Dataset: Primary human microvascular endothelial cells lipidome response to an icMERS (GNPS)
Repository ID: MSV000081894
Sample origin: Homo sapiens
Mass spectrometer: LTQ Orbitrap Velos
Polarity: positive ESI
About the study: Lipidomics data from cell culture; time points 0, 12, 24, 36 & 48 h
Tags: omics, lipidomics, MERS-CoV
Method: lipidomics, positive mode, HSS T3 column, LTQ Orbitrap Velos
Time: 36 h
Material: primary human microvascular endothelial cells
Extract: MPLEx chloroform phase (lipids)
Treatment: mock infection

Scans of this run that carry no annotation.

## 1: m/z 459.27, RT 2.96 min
> 403.2044 999
> 347.1414 460
> 459.2672 113
> 291.0789 102

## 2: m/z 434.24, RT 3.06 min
> 417.2090 999
> 416.3386 387
> 425.2696 369
> 399.1491 285
> 99.0226 226
> 426.0972 180
> 304.1737 146
> 113.0475 146
> 123.0675 135
> 157.0524 135
> 141.0726 108
> 111.0573 95
> 383.1903 93
> 415.3685 87

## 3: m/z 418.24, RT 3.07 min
> 401.2418 999
> 383.1550 297
> 400.2148 204
> 97.1218 129
> 113.0171 126
> 123.0975 123
> 99.0560 119
> 351.2531 107
> 409.9363 105
> 341.2188 90
> 157.1393 87
> 288.0789 83
> 139.0446 82
> 111.0984 78

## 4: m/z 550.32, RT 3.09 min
> 532.5648 999
> 533.3492 687
> 531.7068 536
> 515.3162 467
> 420.2956 446
> 157.0636 223
> 541.7540 207
> 123.1315 175
> 475.3065 133
> 494.3195 123
> 215.0761 110
> 141.0841 99
> 377.2780 97
> 139.0610 95

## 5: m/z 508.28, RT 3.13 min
> 491.3917 999
> 490.4713 984
> 499.8802 410
> 499.2362 383
> 123.0615 255
> 473.3146 250
> 378.2711 231
> 157.1778 225
> 113.0677 151
> 489.4068 144
> 457.3223 136
> 141.1454 124
> 463.4406 124
> 215.1668 115

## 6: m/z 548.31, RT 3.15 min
> 531.3431 999
> 530.6052 724
> 513.2744 424
> 375.1325 185
> 503.3356 184
> 418.3360 163
> 123.0773 122
> 488.2504 105
> 157.0492 104
> 169.0250 99
> 473.3290 89
> 529.6644 79
> 171.0964 74
> 485.2926 68

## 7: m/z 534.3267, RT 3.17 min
> 517.3782 999
> 499.3141 333
> 404.3628 280
> 516.4308 214
> 123.1110 78
> 525.5715 73
> 471.2559 65
> 489.4001 65
> 481.3585 62
> 157.0576 60
> 483.3722 56
> 361.2777 48
> 474.4591 48
> 478.4129 46

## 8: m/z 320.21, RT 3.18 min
> 303.1880 999
> 302.2056 441
> 115.0646 323
> 97.0736 290
> 285.1756 289
> 113.0515 278
> 99.0720 248
> 173.1580 241
> 157.0957 209
> 185.2119 185
> 101.0514 183
> 139.0515 164
> 253.1887 155
> 229.0557 154

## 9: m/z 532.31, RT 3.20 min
> 515.2784 999
> 523.5441 529
> 497.2153 500
> 514.4803 363
> 487.2992 268
> 402.1559 180
> 359.1949 165
> 455.2577 151
> 472.3013 116
> 123.0688 112
> 457.2383 87
> 469.3340 75
> 113.0792 63
> 479.2639 58

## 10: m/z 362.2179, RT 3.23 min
> 345.1623 999
> 99.0621 301
> 344.2926 213
> 113.0890 209
> 111.1046 164
> 115.1168 153
> 157.0735 151
> 101.0565 138
> 123.1103 104
> 307.1773 96
> 327.2763 93
> 232.1977 80
> 171.1463 77
> 181.1955 72

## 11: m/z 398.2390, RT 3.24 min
> 380.2321 999
> 363.2061 767
> 381.2253 766
> 353.2046 310
> 329.2549 238
> 295.1071 196
> 362.2353 147
> 352.3655 134
> 335.2685 133
> 390.3693 117
> 338.2489 70
> 367.3296 68
> 123.0523 66
> 170.2177 59

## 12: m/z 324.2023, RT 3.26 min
> 306.2193 999
> 289.2066 210
> 305.2830 152
> 307.2300 152
> 296.3701 112
> 279.2545 105
> 316.2742 74
> 278.2275 66
> 288.2557 65
> 292.2051 63
> 282.2733 58
> 266.2512 49
> 123.0678 36
> 264.1406 35

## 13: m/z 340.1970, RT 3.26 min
> 322.2891 999
> 266.2533 627
> 265.2866 581
> 248.2450 443
> 247.2353 310
> 135.1517 285
> 95.0710 269
> 109.1239 209
> 308.2292 177
> 121.0240 168
> 81.0951 165
> 151.1818 124
> 97.0956 117
> 136.1602 108

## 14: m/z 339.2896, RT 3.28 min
> 339.2899 999
> 95.0855 128
> 135.1172 116
> 109.1013 109
> 121.1014 107
> 97.1012 97
> 149.1329 69
> 265.2530 61
> 247.2429 47
> 111.1170 45
> 123.1171 37
> 163.1487 36
> 107.0856 31
> 93.0698 30

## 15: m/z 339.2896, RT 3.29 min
> 321.2751 999
> 109.1220 240
> 95.1324 218
> 266.0256 214
> 149.1876 174
> 279.2678 173
> 85.0485 134
> 307.0067 78
> 121.1285 68
> 269.1154 66
> 231.2794 55
> 195.2382 55
> 107.1443 52
> 201.2219 46

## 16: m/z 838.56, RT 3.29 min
> 771.5901 999
> 821.5726 956
> 820.6727 508
> 803.6774 390
> 199.1885 271
> 785.4861 142
> 775.5162 122
> 309.3506 121
> 565.5302 115
> 753.6290 110
> 806.5386 110
> 331.2186 84
> 419.4298 80
> 777.5815 79

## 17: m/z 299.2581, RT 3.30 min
> 281.2493 999
> 267.2446 421
> 263.2203 367
> 253.1915 132
> 285.2865 89
> 239.2903 80
> 211.2217 62
> 282.2038 61
> 245.0859 54
> 185.1747 51
> 193.1793 39
> 207.2511 35
> 175.1490 33
> 225.1979 33

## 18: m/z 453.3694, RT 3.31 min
> 211.1892 999
> 210.1858 981
> 228.2157 214
> 227.2124 211
> 419.3359 101
> 418.3517 61
> 437.3466 57
> 209.2019 47
> 436.3627 36
> 226.1799 24
> 163.1490 22

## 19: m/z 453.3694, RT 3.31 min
> 436.3532 999
> 210.1689 448
> 211.1589 310
> 227.1808 283
> 435.4126 266
> 437.3307 250
> 228.1800 174
> 244.1713 165
> 226.1747 136
> 245.1820 107
> 418.4264 101
> 409.2968 92
> 419.3328 54
> 391.3114 47

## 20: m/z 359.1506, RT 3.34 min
> 251.1036 999
> 267.0631 454
> 341.1451 439
> 249.1108 328
> 127.0492 305
> 91.0810 289
> 145.0299 183
> 97.0309 125
> 231.1408 88
> 219.0935 69
> 105.0480 61
> 109.0611 49
> 129.1043 39
> 201.0309 36

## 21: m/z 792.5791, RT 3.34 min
> 774.5068 999
> 775.4741 926
> 757.5170 848
> 739.4743 343
> 756.8951 280
> 432.4322 257
> 729.5866 257
> 725.4977 240
> 683.5126 232
> 339.3421 212
> 747.6104 189
> 607.7505 186
> 728.7598 162
> 662.4390 126

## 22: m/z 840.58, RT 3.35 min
> 823.7393 999
> 822.7904 844
> 805.6296 520
> 787.6921 294
> 795.7142 290
> 773.6370 255
> 283.1245 174
> 804.8442 141
> 199.2187 134
> 655.7410 115
> 769.4697 112
> 796.7507 105
> 752.1326 102
> 480.3619 99

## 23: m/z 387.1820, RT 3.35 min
> 105.0948 999
> 281.0994 402
> 127.0173 142
> 263.1106 141
> 265.1391 88
> 119.1253 75
> 369.2540 66
> 233.0844 62
> 97.0562 50
> 245.0698 40
> 145.0471 39
> 370.2240 29
> 109.0417 28
> 137.1476 25

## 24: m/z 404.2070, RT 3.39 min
> 387.1884 999
> 359.1252 125
> 386.4056 108
> 341.3210 48
> 387.7999 32
> 369.2529 24

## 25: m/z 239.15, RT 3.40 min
> 133.1020 999
> 221.1128 482
> 177.1207 336
> 89.1045 326
> 195.1333 116
> 151.1031 111
> 181.1591 91
> 203.1352 67
> 193.1991 56
> 123.0857 44
> 179.1020 37
> 169.1220 29
> 222.2567 28

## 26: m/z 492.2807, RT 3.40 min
> 474.2638 999
> 475.2611 605
> 362.1692 380
> 123.1421 300
> 385.0350 246
> 457.3369 243
> 391.8339 226
> 113.1220 173
> 380.2954 170
> 458.7054 164
> 183.1171 137
> 460.2361 136
> 131.0697 135
> 157.1526 132

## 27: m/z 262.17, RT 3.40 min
> 217.1188 999
> 98.0600 269
> 138.0914 219
> 149.0598 79
> 99.0811 71
> 172.0970 56
> 212.1084 51
> 122.9058 51
> 191.1068 51
> 134.1783 50
> 94.9853 44
> 94.0305 43
> 139.8871 42
> 106.0942 39

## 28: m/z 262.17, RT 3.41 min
> 217.0911 999
> 227.0471 274
> 245.1203 221
> 244.1846 98
> 127.0367 72
> 97.0654 41
> 185.1213 41
> 99.1212 35
> 113.0509 33
> 111.0709 23

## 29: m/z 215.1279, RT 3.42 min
> 97.0827 999
> 197.1243 539
> 123.0932 447
> 198.1992 186
> 181.1529 143
> 187.1307 130
> 155.1011 120
> 121.0772 108
> 95.0846 107
> 137.0347 92
> 169.1928 90
> 99.0501 69
> 179.2088 65
> 157.0894 62

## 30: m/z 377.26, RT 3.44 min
> 293.2260 999
> 358.2763 582
> 302.2310 350
> 359.2622 321
> 294.2419 249
> 303.2296 152
> 209.1958 117
> 360.2680 95
> 292.2642 75

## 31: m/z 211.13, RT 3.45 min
> 193.0999 999
> 147.1192 328
> 175.1365 130
> 169.1189 102
> 151.1067 98
> 165.1539 73
> 153.1731 66
> 137.1716 41
> 149.1051 39
> 123.0489 28
> 183.1931 28
> 109.1307 28
> 194.2041 24
> 181.1608 21

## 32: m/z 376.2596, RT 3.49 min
> 359.1887 999
> 293.2227 731
> 358.2810 467
> 302.2101 404
> 209.1602 108
> 292.3024 46
> 341.1993 38
> 274.9756 22

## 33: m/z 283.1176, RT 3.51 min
> 265.1358 999
> 119.0443 209
> 133.0639 197
> 177.1466 196
> 89.1236 115
> 239.1855 102
> 266.1439 92
> 237.1889 66
> 147.0891 47
> 195.1703 46
> 247.1544 40
> 129.0402 37
> 111.0736 37
> 181.1514 33

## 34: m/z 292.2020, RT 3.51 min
> 275.1497 999
> 131.0514 521
> 274.1997 449
> 209.1308 339
> 169.1036 195
> 257.1366 127
> 210.1401 89
> 229.2691 66
> 101.1375 46
> 218.2019 44
> 115.1404 42
> 145.1254 41
> 123.1273 38
> 163.1996 36

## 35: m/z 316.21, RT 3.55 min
> 316.2125 999
> 216.1236 280
> 102.0914 250
> 176.0922 86
> 123.1171 74
> 159.0654 17
> 184.1699 16
> 115.0389 13
> 260.1511 10
> 128.1073 10

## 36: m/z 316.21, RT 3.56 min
> 216.1066 999
> 299.1286 817
> 102.1214 732
> 298.1742 266
> 281.1531 182
> 184.1817 169
> 176.0821 147
> 123.0894 141
> 263.2238 84
> 260.2427 80
> 253.2514 70
> 239.0485 60
> 219.1915 60
> 255.1895 46

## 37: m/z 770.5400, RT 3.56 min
> 753.5603 999
> 735.4558 548
> 752.7366 420
> 395.3243 196
> 377.3261 89
> 687.1903 82
> 698.2237 81
> 762.6637 79
> 394.3441 78
> 573.8476 75
> 330.3447 64
> 717.6901 61
> 718.2998 59
> 340.3517 58

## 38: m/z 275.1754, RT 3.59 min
> 219.1729 999
> 258.1672 768
> 257.1719 692
> 215.1020 160
> 247.1777 153
> 240.2099 153
> 217.1981 124
> 233.1440 109
> 149.0968 96
> 239.1726 85
> 229.1991 80
> 201.2553 71
> 153.1829 70
> 191.2375 51

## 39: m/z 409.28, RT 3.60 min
> 392.3103 999
> 391.3533 566
> 293.2560 176
> 292.2438 137
> 309.2654 117
> 333.2816 73
> 373.3777 70
> 363.3848 61
> 390.4223 56
> 361.3843 35
> 210.2376 32
> 308.2721 31
> 349.3298 30
> 332.3653 30

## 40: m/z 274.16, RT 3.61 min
> 257.0708 999
> 239.0558 186
> 218.0634 145

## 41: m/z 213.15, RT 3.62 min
> 195.1423 999
> 185.1119 424
> 167.1048 283
> 138.1304 274
> 153.1490 187
> 155.0963 99
> 139.0732 98
> 123.1251 57
> 140.1771 43
> 137.0287 34
> 99.1038 26
> 156.1461 25
> 115.0823 24
> 157.1402 23

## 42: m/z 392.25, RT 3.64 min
> 308.1974 999
> 374.2444 486
> 392.2549 468
> 207.1134 23

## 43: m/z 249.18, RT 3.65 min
> 231.1528 999
> 149.0767 322
> 175.1146 238
> 135.0513 154
> 221.1038 149
> 127.0805 142
> 193.1146 130
> 203.2094 112
> 189.0993 110
> 179.0760 99
> 191.1593 81
> 109.0804 67
> 163.2045 48
> 207.1031 37

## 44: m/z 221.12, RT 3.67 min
> 203.1518 999
> 99.0595 993
> 165.0388 220
> 149.1382 214
> 163.2105 171
> 161.0927 169
> 193.2179 159
> 175.1589 112
> 133.1200 104
> 177.2242 74
> 151.1682 72
> 147.0066 54
> 135.1787 43
> 123.1434 41

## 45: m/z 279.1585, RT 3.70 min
> 206.0937 999
> 262.1954 650
> 205.1558 365
> 263.1870 354
> 261.1833 187
> 149.0452 187
> 145.1386 178
> 150.0621 163
> 151.1570 80
> 244.2135 77
> 89.0382 74
> 222.1834 74
> 220.2315 58
> 248.2134 58

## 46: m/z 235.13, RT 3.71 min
> 217.0757 999
> 113.0967 435
> 167.0991 262
> 189.1498 104
> 179.0952 87
> 177.1244 73
> 193.1179 71
> 175.1464 67
> 207.1417 45
> 149.0610 40
> 135.0805 39
> 161.1323 36
> 163.1444 30
> 123.0739 27

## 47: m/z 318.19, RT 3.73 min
> 301.1937 999
> 283.1732 291
> 300.2734 262
> 113.0611 205
> 127.0879 108
> 157.0763 93
> 227.1369 91
> 99.0856 89
> 221.2040 82
> 123.0892 75
> 171.0730 71
> 183.1368 68
> 242.8907 65
> 169.1839 61

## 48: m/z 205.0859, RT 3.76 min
> 149.0241 999
> 187.2227 305
> 163.1539 207
> 177.1109 149
> 135.0867 96
> 147.0492 93
> 161.1425 82
> 109.1308 56
> 159.1826 47
> 137.0841 29
> 145.1083 21

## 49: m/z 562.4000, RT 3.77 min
> 171.1434 999
> 187.1329 355
> 376.2638 211
> 392.2661 60
> 545.3602 44
> 154.1170 26

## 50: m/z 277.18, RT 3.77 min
> 221.1178 999
> 149.0601 138
> 165.0550 131
> 235.1701 108
> 109.1013 52
> 249.1466 49
> 193.1227 47
> 259.1678 40
> 201.1279 39
> 135.0809 37
> 259.1335 36
> 159.1174 36
> 183.1174 31
> 219.1393 30

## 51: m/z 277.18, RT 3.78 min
> 259.1634 999
> 221.1332 874
> 203.1114 200
> 235.1694 121
> 149.1096 106
> 249.2794 91
> 219.1663 90
> 155.0740 84
> 217.2161 76
> 137.1550 71
> 231.1487 69
> 260.1009 61
> 165.0692 52
> 201.2233 47

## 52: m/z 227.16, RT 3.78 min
> 209.1451 999
> 191.2047 461
> 169.1061 324
> 165.1918 168
> 181.1670 128
> 153.0957 117
> 163.1629 107
> 167.1463 96
> 109.1312 87
> 127.0940 85
> 141.1531 75
> 123.1055 75
> 139.0505 72
> 195.2131 47

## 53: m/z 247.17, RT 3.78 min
> 247.1696 999
> 191.1070 307
> 149.0600 106
> 201.1278 99
> 229.1592 95
> 177.0913 67
> 219.1384 56
> 189.1278 55
> 135.0807 46
> 163.1120 44
> 149.0964 41
> 173.0965 35
> 229.1229 34
> 187.1122 31

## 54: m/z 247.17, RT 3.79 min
> 229.1905 999
> 191.1432 736
> 219.1367 248
> 201.1353 191
> 149.0749 166
> 187.1438 144
> 177.1623 140
> 205.1619 106
> 135.1441 99
> 215.0649 89
> 173.2239 85
> 203.1759 82
> 230.1833 81
> 125.1152 80

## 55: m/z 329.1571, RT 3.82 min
> 255.1139 999
> 252.9599 624
> 197.1424 556
> 183.1599 355
> 251.0106 295
> 137.0605 272
> 311.2761 187
> 181.1385 171
> 195.1242 167
> 269.2119 144
> 123.0983 116
> 239.1584 83
> 139.0512 79
> 211.2170 66

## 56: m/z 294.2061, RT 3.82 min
> 221.1175 999
> 236.1347 801
> 203.1074 509
> 210.1331 433
> 211.1166 298
> 235.1308 285
> 209.1290 238
> 238.1435 178
> 276.1586 133
> 90.9147 109

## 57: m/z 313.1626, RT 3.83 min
> 181.0861 999
> 255.0879 505
> 195.0860 496
> 183.0403 356
> 295.1499 241
> 239.1118 207
> 123.0937 182
> 137.0331 180
> 253.0712 176
> 197.0721 163
> 281.1245 154
> 257.0054 106
> 138.0407 77
> 205.0569 74

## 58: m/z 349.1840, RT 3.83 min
> 331.2019 999
> 291.1701 832
> 289.2296 477
> 261.2617 304
> 249.2400 242
> 303.2801 204
> 235.2139 126
> 233.1740 117
> 273.0580 109
> 275.1335 108
> 317.2645 105
> 267.2125 102
> 193.2079 101
> 123.1221 99

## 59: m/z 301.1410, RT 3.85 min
> 283.2182 999
> 241.0885 702
> 245.2044 390
> 169.0477 335
> 219.1853 299
> 255.2000 246
> 213.1452 246
> 207.1823 215
> 197.1368 198
> 113.1398 182
> 271.3208 180
> 141.0849 168
> 243.2538 158
> 173.0577 143

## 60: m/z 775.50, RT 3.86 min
> 399.2454 999
> 398.2423 599
> 400.2480 569

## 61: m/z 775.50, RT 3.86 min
> 399.2617 999
> 398.3459 639
> 400.2110 566

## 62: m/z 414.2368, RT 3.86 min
> 397.2635 999
> 353.2325 345
> 356.1798 335
> 396.4172 255
> 295.2559 198
> 281.2144 183
> 354.3319 157
> 339.2982 150
> 357.1562 147
> 255.1686 115
> 355.3087 101
> 301.2264 99
> 332.2015 98
> 221.1185 90

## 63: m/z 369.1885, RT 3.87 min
> 309.1711 999
> 295.1875 616
> 287.2071 459
> 237.1176 445
> 197.1159 289
> 177.0641 237
> 181.0746 214
> 235.1653 213
> 123.0519 171
> 137.0235 151
> 351.3326 150
> 183.1151 139
> 221.1677 138
> 195.1362 135

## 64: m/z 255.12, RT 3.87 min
> 181.0838 999
> 255.1207 771
> 104.9923 436
> 123.0418 353
> 138.0653 76
> 197.1151 62
> 197.0787 52
> 137.0574 42
> 223.0948 41
> 183.0631 41
> 90.9765 40
> 237.1847 28
> 123.1171 24
> 195.1389 24

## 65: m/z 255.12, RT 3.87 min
> 181.0847 999
> 123.0173 613
> 237.1979 512
> 137.0278 420
> 186.9704 287
> 195.1260 185
> 172.9674 173
> 197.1379 84
> 209.2466 71
> 219.1662 55
> 138.1326 52
> 238.1598 50
> 223.1478 50
> 183.0244 46

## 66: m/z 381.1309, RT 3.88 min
> 299.1292 999
> 321.2634 365
> 363.2790 200
> 307.2014 124
> 293.1852 118
> 193.0547 90
> 249.1008 89
> 263.1880 88
> 237.1620 83
> 349.1914 80
> 323.2803 79
> 209.1622 79
> 251.1304 79
> 223.0634 58

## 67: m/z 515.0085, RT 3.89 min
> 186.9958 999
> 268.9990 475
> 104.9923 323

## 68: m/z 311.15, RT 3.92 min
> 311.1473 999
> 181.0840 381
> 123.0418 283
> 237.1103 263
> 253.1416 140
> 251.1257 134
> 179.0680 112
> 193.0838 100
> 253.1044 90
> 221.1154 85
> 128.9536 81
> 195.0992 76
> 223.0953 70
> 164.9207 64

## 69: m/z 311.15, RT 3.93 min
> 251.1108 999
> 181.0657 718
> 237.1792 585
> 293.2515 564
> 123.0436 358
> 253.2258 312
> 193.0607 291
> 223.2188 255
> 179.0687 226
> 195.1433 197
> 137.0153 174
> 177.0722 171
> 165.1093 151
> 211.1265 144

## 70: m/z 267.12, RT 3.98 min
> 249.0945 999
> 197.0756 716
> 209.1065 451
> 153.1038 308
> 221.1862 228
> 136.0316 213
> 179.1505 208
> 231.2336 172
> 193.0394 166
> 207.1052 125
> 123.0474 122
> 169.1779 102
> 151.1103 80
> 121.1204 78

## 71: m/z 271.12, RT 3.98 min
> 128.9536 999
> 197.0790 580
> 139.0732 387
> 197.1151 244
> 183.0632 236
> 123.0418 164
> 140.1438 162
> 181.0835 123
> 137.0575 121
> 138.0666 76
> 125.0217 54
> 106.9971 46
> 234.2507 43
> 144.9060 41

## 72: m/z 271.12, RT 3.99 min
> 197.1012 999
> 139.1070 452
> 253.2365 417
> 123.0785 256
> 137.0512 245
> 183.1574 230
> 254.3031 191
> 211.1690 189
> 181.1903 181
> 239.2559 180
> 235.2919 171
> 113.0422 161
> 125.0541 139
> 83.1049 101

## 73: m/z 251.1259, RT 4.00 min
> 233.1265 999
> 193.1459 290
> 123.0510 209
> 209.1724 179
> 175.1722 146
> 205.0688 114
> 191.1860 96
> 215.1693 93
> 195.2172 80
> 117.0714 70
> 149.0747 61
> 187.2007 59
> 129.0326 52
> 177.1737 44

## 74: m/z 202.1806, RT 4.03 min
> 102.1336 999
> 185.0616 340
> 146.0674 192
> 184.1154 161
> 62.0489 115
> 156.1424 41
> 144.1707 26
> 167.1629 23
> 157.1263 21

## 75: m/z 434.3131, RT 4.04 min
> 376.2863 999
> 417.3971 679
> 416.4047 585
> 399.2336 147
> 375.0863 105
> 389.2874 93
> 219.8118 91
> 317.2817 87
> 269.1725 82
> 426.3938 77
> 301.0393 65
> 252.2306 61
> 360.2577 57
> 240.9574 53

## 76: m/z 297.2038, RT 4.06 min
> 227.1514 999
> 279.2608 263
> 195.1277 175
> 196.0946 115
> 179.2334 31
> 265.2533 31
> 181.1407 31
> 183.2081 30
> 221.2737 30
> 261.3298 27
> 233.2323 25
> 209.1797 25
> 239.1911 25
> 226.2751 23

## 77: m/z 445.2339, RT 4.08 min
> 429.0030 999
> 371.2585 254
> 313.2578 245
> 427.2459 189
> 436.5233 177
> 385.3259 157
> 195.0826 115
> 387.2766 100
> 181.0001 69
> 253.2686 58
> 341.1603 50
> 375.0248 49
> 237.0895 48
> 311.1973 48

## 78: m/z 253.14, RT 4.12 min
> 235.1765 999
> 195.1474 309
> 123.1505 155
> 193.0876 146
> 217.1761 140
> 179.1879 105
> 183.0996 99
> 221.1858 94
> 211.1846 80
> 177.0596 78
> 197.1331 70
> 113.1507 62
> 207.2094 61
> 147.0547 54

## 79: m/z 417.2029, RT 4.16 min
> 399.3789 999
> 400.3163 349
> 381.3392 148
> 357.6513 145
> 269.2469 129
> 329.2899 95
> 298.1350 92
> 285.2068 80
> 361.2164 78
> 102.1373 70
> 203.1144 67
> 297.3619 66
> 382.3015 60
> 409.3863 58

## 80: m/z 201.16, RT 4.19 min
> 183.0808 999
> 171.1240 872
> 74.0668 803
> 155.1270 344
> 183.9942 291
> 169.1616 205
> 156.1407 202
> 127.1369 176
> 114.0610 174
> 168.1671 142
> 159.9824 112
> 57.0308 109
> 145.1436 104
> 173.8449 100

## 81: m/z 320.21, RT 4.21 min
> 303.1465 999
> 302.2596 433
> 185.2269 251
> 167.1825 204
> 235.2949 198
> 285.1988 184
> 123.1259 150
> 227.2437 140
> 245.1096 131
> 97.1291 129
> 99.0951 113
> 115.0736 107
> 267.2111 103
> 183.1726 102

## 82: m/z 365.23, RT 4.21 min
> 203.0533 999
> 266.8837 830
> 320.2030 734
> 307.1505 714
> 358.4349 705
> 149.1663 690
> 99.0959 673
> 95.0843 657
> 185.2342 655
> 101.8829 609
> 237.7427 588
> 146.0551 584
> 93.9444 562

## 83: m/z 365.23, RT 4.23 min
> 347.3166 999
> 305.1588 262
> 320.1708 243
> 348.3506 219
> 309.2005 215
> 277.3217 206
> 290.9711 174
> 292.2310 119
> 267.2592 103
> 319.2878 96
> 247.2738 87
> 207.2172 73
> 211.2585 71
> 278.1455 71

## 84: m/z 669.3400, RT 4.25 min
> 652.3495 999
> 295.2464 878
> 340.1132 349
> 651.4451 267
> 572.0141 110
> 277.3307 77
> 579.0070 72
> 640.1309 71
> 295.8503 70
> 650.3174 59
> 312.2838 59
> 370.3567 59
> 369.3680 46
> 293.1436 42

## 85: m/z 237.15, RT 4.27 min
> 219.2416 999
> 179.1682 266
> 195.2262 139
> 167.0963 116
> 209.2093 109
> 177.1934 84
> 191.2234 83
> 220.1863 73
> 123.1369 72
> 121.1169 48
> 109.1299 46
> 193.1711 45
> 178.0654 43
> 149.1238 30

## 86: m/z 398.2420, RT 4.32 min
> 380.2708 999
> 390.0473 962
> 381.2050 640
> 340.3316 628
> 338.2307 514
> 160.0474 444
> 363.2294 269
> 366.2151 266
> 353.3180 173
> 328.2187 133
> 283.2505 106
> 267.2240 106
> 337.3103 104
> 309.0232 100

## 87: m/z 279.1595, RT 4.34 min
> 205.0375 999
> 149.0194 188
> 261.1663 115
> 221.1087 30
> 233.2650 22

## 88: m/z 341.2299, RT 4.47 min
> 271.1345 999
> 195.0871 367
> 277.2696 101
> 309.2429 43
> 241.1579 22

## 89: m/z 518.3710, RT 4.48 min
> 143.1243 999
> 142.1512 185
> 501.3534 106
> 509.8182 46
> 387.2964 31
> 500.4729 23

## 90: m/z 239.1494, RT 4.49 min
> 133.0949 999
> 221.1391 772
> 177.1330 347
> 89.0937 307
> 181.0390 156
> 151.0957 114
> 195.2451 84
> 179.1688 83
> 123.0831 82
> 203.2390 77
> 222.2168 76
> 193.1519 76
> 169.1718 65
> 163.1496 62

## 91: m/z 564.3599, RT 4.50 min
> 133.0862 999
> 187.1443 781
> 188.1482 490
> 177.1125 256
> 171.1493 163
> 189.1501 135
> 172.1527 50
> 131.0706 35
> 221.1391 34
> 170.1545 28
> 175.0972 24
> 173.1656 23
